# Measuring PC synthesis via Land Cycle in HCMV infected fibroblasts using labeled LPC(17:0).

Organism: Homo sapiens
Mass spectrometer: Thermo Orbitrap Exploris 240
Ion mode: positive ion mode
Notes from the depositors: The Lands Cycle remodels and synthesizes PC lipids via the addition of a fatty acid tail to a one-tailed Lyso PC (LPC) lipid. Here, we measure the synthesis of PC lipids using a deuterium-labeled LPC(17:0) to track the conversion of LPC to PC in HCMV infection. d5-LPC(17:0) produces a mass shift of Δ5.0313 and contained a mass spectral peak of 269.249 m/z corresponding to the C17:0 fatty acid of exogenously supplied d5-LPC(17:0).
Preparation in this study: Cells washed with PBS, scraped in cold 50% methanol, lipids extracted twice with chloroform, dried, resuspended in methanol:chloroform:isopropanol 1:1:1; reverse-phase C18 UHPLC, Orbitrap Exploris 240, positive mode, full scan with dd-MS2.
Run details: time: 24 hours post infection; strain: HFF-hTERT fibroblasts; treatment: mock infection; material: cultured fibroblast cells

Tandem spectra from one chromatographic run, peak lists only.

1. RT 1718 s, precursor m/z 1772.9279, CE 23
202.089:100 476.078:66 427.550:64 378.997:60 387.986:57 282.759:56 309.975:55

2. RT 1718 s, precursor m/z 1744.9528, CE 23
271.054:100 206.140:96 1613.855:93 1017.270:88 361.533:82 167.292:79 228.985:78 242.593:76 192.992:76

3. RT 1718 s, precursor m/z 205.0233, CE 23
205.023:100 202.090:19 88.978:12

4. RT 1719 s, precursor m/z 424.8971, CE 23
202.089:100 348.080:59 356.026:54 395.455:50 147.994:49 211.016:44

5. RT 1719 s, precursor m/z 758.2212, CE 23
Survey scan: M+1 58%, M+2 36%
299.062:100 429.088:67 503.107:66 415.037:47 355.071:41 359.029:39 281.051:38 239.095:20 221.085:12 149.045:12 758.225:9 295.104:8 225.043:8 341.017:7 167.056:7 641.578:6 701.127:6 452.260:6

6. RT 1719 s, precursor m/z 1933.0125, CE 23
228.966:100 736.609:29 1115.523:24 496.846:23 947.626:23 1283.823:22 216.821:21 389.833:21 460.625:21 389.542:21 294.032:21 175.677:21 541.416:20 390.744:20

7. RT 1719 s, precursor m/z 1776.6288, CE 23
202.089:100 1758.431:69 1335.924:62 666.459:61 232.267:59 223.590:57 493.628:56 219.285:56 900.578:54 300.894:54

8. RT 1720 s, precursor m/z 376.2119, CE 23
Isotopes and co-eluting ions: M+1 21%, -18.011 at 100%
228.970:100 345.232:61 247.295:60 130.028:59

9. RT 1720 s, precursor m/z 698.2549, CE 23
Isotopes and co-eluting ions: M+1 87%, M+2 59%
369.123:100 80.948:69 403.628:66 531.497:64 93.203:60

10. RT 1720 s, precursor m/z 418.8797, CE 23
202.090:100 71.967:55 328.192:53 347.301:53 310.998:53

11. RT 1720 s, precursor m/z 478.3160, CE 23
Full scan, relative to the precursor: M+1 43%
228.959:100 228.975:57 283.225:35 292.685:32 308.331:32 121.866:30 105.078:29 103.062:29

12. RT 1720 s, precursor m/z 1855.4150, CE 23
188.491:100 567.448:95 1388.946:91 1100.389:81 807.536:79 1494.010:78 191.979:72
